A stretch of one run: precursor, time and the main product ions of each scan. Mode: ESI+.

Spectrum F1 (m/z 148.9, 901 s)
72.8:2 100.6:1 104.8:4 106.7:2 110.8:1 130.7:4 131.7:2 134.5:4 148.8:100

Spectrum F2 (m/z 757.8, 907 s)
266.6:8 282.5:7 295.7:6 298.5:100 312.3:6 358.4:38 372.5:8 414.3:7 428.7:50 502.7:53

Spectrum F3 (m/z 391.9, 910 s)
112.6:6 148.9:67 163.0:2 166.7:31 259.2:5 260.4:59 276.9:2 278.6:100 279.7:1 390.3:3

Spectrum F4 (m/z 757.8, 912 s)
266.6:8 280.8:4 298.3:100 312.6:5 342.9:4 354.9:14 358.3:28 414.8:8 428.6:30 502.7:50

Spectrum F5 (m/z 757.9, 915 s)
266.6:9 280.8:7 282.5:7 284.6:5 297.7:7 298.4:100 354.8:7 358.3:24 428.7:31 502.7:60

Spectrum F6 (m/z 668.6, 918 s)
451.7:23 479.1:27 489.1:38 498.0:23 577.1:18 603.7:29 614.9:46 616.0:100 649.6:21 661.2:23

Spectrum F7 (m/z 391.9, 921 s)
112.5:7 148.9:73 149.8:2 166.6:36 255.4:1 258.4:1 259.2:4 260.4:57 277.8:3 278.6:100

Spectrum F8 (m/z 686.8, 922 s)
354.7:10 356.9:7 358.6:6 359.4:8 360.5:11 428.8:29 429.8:29 430.7:100 431.8:7 668.6:8

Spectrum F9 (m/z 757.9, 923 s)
238.2:6 280.8:7 298.4:100 344.4:7 354.7:6 358.4:20 414.7:7 428.8:39 502.6:60 757.9:6

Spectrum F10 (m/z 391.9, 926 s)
112.4:5 148.9:77 149.8:3 166.7:30 259.1:5 259.8:5 260.4:48 277.9:4 278.7:100 279.7:3

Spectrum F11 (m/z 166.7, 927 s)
104.7:3 119.9:4 122.9:3 138.9:9 147.8:5 148.7:51 149.7:8 152.3:4 164.6:5 166.8:100

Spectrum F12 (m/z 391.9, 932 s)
112.4:5 148.9:68 166.6:29 167.6:1 259.2:6 260.4:55 278.6:100

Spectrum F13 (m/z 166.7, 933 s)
104.7:12 106.7:8 120.9:5 122.9:5 139.0:11 147.7:8 148.7:100 149.6:9 162.9:6 166.8:82

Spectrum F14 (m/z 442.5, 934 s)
312.7:21 328.2:44 331.6:35 343.6:89 347.0:39 424.1:100 424.9:23 425.9:58 428.7:24 433.7:34

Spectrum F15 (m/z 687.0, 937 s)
356.8:17 358.0:10 359.6:17 360.6:12 361.4:7 428.8:64 429.8:47 430.8:100 431.8:32 684.9:10

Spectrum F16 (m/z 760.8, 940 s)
298.5:97 299.6:33 300.5:56 358.6:21 428.8:22 430.8:47 502.8:36 503.8:38 504.7:100 742.5:28

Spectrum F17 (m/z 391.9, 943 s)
112.5:7 148.9:90 162.8:1 166.6:30 258.2:2 259.2:5 260.4:58 278.0:9 278.7:100 279.7:5

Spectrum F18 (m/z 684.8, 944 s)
354.7:12 355.8:6 356.8:3 358.3:24 359.4:6 372.1:5 428.8:100 429.7:25 444.8:5 666.5:5

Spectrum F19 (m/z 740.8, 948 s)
458.0:37 459.8:31 582.2:38 582.9:100 617.8:53 694.6:35 711.6:46 722.0:15 724.3:56 741.0:91

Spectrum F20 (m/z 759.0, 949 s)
281.0:8 298.4:100 299.5:20 358.4:17 359.5:8 428.7:46 429.7:13 502.7:91 503.7:26 740.5:8

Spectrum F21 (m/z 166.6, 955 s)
110.7:2 119.8:9 120.8:3 138.2:3 138.9:6 148.0:5 148.7:54 149.7:7 152.2:7 166.9:100

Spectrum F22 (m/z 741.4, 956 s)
247.6:12 577.9:19 583.8:14 644.3:11 696.5:8 705.1:17 718.8:35 723.6:15 741.1:100 741.7:12

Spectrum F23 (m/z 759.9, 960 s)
298.5:100 299.6:54 300.5:31 358.5:18 359.6:19 428.8:53 429.8:44 502.7:54 503.7:93 504.7:33

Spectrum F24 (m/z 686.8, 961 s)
354.7:10 356.8:6 358.5:9 359.8:11 360.5:6 428.8:47 429.9:37 430.8:100 431.8:19 446.6:6

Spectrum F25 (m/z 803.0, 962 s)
413.0:54 593.8:46 605.7:52 716.1:100 745.7:63 747.6:49 765.2:66 767.0:38 773.2:38 803.1:46

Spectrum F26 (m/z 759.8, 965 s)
282.8:14 298.5:100 299.6:52 300.6:19 358.6:19 428.8:27 429.8:39 502.7:51 503.7:78 504.8:27

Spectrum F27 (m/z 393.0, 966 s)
148.9:97 149.8:52 150.9:12 166.7:44 167.7:27 260.5:45 261.5:71 278.7:49 279.6:100 280.6:17

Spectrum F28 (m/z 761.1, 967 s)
298.5:83 299.6:58 300.5:71 301.5:23 429.7:19 430.7:33 502.7:34 503.6:34 504.7:100 505.7:40

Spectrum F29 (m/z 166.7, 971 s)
87.7:2 106.9:3 120.9:7 124.8:2 138.0:2 139.1:11 147.9:10 148.7:45 164.8:3 166.8:100

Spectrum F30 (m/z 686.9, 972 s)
355.0:8 356.8:10 358.5:11 359.7:9 360.6:18 428.8:40 429.8:53 430.8:100 431.8:21 446.6:7

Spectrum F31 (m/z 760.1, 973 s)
298.5:100 299.6:46 300.5:24 358.5:15 428.7:25 429.8:28 430.8:13 502.7:41 503.7:68 504.7:58

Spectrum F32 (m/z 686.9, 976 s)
354.7:6 356.7:10 358.4:10 359.5:8 360.4:8 361.4:6 428.8:44 429.8:41 430.8:100 431.7:18

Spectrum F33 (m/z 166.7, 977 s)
96.7:3 106.1:3 108.8:4 119.7:10 120.8:5 138.8:13 148.6:70 152.5:3 165.1:9 167.0:100

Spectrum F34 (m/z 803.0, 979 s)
413.1:100 536.6:48 569.1:75 601.2:69 689.5:85 695.5:74 703.0:76 741.8:53 756.6:92 784.8:72

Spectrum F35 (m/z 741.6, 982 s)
484.5:100 582.0:36 583.3:37 608.8:57 620.6:15 657.2:44 660.8:95 696.0:98 713.3:79 727.9:59

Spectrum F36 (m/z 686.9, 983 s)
356.7:7 358.3:16 359.4:12 360.4:12 428.8:44 429.9:46 430.8:100 431.8:30 668.7:15 686.9:8

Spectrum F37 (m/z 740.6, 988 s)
413.0:11 580.9:12 582.1:58 595.7:34 626.5:22 628.5:8 647.3:100 680.8:34 730.3:50 740.7:13

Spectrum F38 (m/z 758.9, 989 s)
280.9:17 298.6:100 299.6:25 354.8:14 358.3:31 428.7:71 429.7:23 502.2:14 502.8:98 503.8:29

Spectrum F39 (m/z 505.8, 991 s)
298.6:42 361.4:40 379.0:47 392.7:34 412.4:44 432.6:59 474.3:53 487.8:74 489.0:50 505.7:100

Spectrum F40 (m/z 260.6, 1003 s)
135.9:7 182.7:5 196.6:4 213.8:3 224.7:5 232.8:7 241.9:9 242.7:43 243.4:2 260.8:100

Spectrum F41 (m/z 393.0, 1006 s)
112.6:14 148.9:80 149.9:34 151.0:10 166.6:31 167.7:12 260.4:35 261.4:48 278.7:49 279.7:100

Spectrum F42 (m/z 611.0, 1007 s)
239.2:8 285.6:9 298.4:10 299.5:9 354.8:67 355.7:100 371.7:19 387.5:8 592.9:8 610.9:35

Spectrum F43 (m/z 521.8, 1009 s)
297.5:5 298.6:3 300.6:4 333.6:9 351.2:11 394.8:5 395.6:47 408.8:3 409.6:100 521.8:7

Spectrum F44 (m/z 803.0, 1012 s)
588.0:77 609.1:68 675.3:57 688.4:78 704.0:100 717.2:92 758.8:61 760.6:76 781.1:55 803.1:62

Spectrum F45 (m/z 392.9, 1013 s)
148.8:80 149.9:31 166.7:38 167.7:16 260.5:17 261.5:28 278.4:25 279.1:12 279.7:100 280.6:14

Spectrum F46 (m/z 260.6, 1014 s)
135.8:3 182.5:3 184.5:4 196.6:3 214.5:4 224.7:7 232.8:12 241.7:5 242.7:40 260.9:100

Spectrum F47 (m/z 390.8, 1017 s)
112.3:6 148.9:100 162.9:1 166.7:58 180.8:1 259.2:2 260.3:20 276.7:1 277.7:3 278.7:69

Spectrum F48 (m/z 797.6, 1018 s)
311.9:39 555.4:27 663.1:45 679.8:100 684.2:26 723.8:30 726.3:96 763.8:25 764.7:18 770.1:28

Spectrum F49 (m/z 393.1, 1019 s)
148.9:75 149.9:57 166.7:31 167.7:21 260.7:30 261.5:33 262.5:21 278.7:37 279.7:100 280.7:60

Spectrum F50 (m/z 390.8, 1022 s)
112.5:5 148.8:100 162.8:2 166.7:38 180.6:2 259.3:2 260.4:25 277.9:3 278.7:80

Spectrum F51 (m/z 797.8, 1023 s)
371.4:36 426.7:16 589.8:36 638.7:15 641.6:34 651.7:100 678.0:21 681.8:11 738.3:22 798.0:68

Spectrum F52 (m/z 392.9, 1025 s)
113.6:5 148.9:76 149.8:35 166.7:25 167.5:14 260.4:53 261.5:43 278.7:43 279.7:100 280.8:10

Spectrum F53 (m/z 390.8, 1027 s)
112.5:3 148.8:100 149.5:2 162.7:3 166.7:63 258.0:2 259.9:9 260.5:14 277.8:2 278.6:88

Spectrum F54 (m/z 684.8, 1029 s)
238.4:2 354.7:8 358.4:19 359.5:5 428.8:100 429.7:19 460.6:3 666.6:3 683.0:3 684.7:3

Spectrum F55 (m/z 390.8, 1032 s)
112.5:7 148.8:100 149.6:2 162.9:2 165.6:1 166.6:56 180.8:2 259.4:4 260.4:19 278.6:96

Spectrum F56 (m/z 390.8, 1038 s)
112.5:3 148.8:100 162.9:2 166.6:54 180.6:2 259.0:3 260.4:26 277.7:3 278.6:78

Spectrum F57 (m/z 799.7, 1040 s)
399.8:68 419.2:35 589.8:100 684.9:65 739.8:45 741.7:78 752.8:37 764.3:47 780.6:38 785.1:87

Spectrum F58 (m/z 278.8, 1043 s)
108.7:12 133.9:9 148.8:76 166.7:85 204.4:100 208.2:9 246.7:7 260.7:40 264.7:8 278.8:55

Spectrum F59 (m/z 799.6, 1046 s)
407.6:41 516.6:43 611.0:48 636.6:69 669.2:63 683.6:64 704.4:62 710.3:100 715.0:69 739.0:84

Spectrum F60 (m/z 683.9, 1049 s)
284.7:3 298.5:3 354.8:14 358.4:45 372.4:3 386.4:2 428.7:100 444.8:3 446.3:2 683.8:5

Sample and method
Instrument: LCQ Advantage
This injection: treatment: taurolithocholic acid (TLCA); run type: medium control
Study: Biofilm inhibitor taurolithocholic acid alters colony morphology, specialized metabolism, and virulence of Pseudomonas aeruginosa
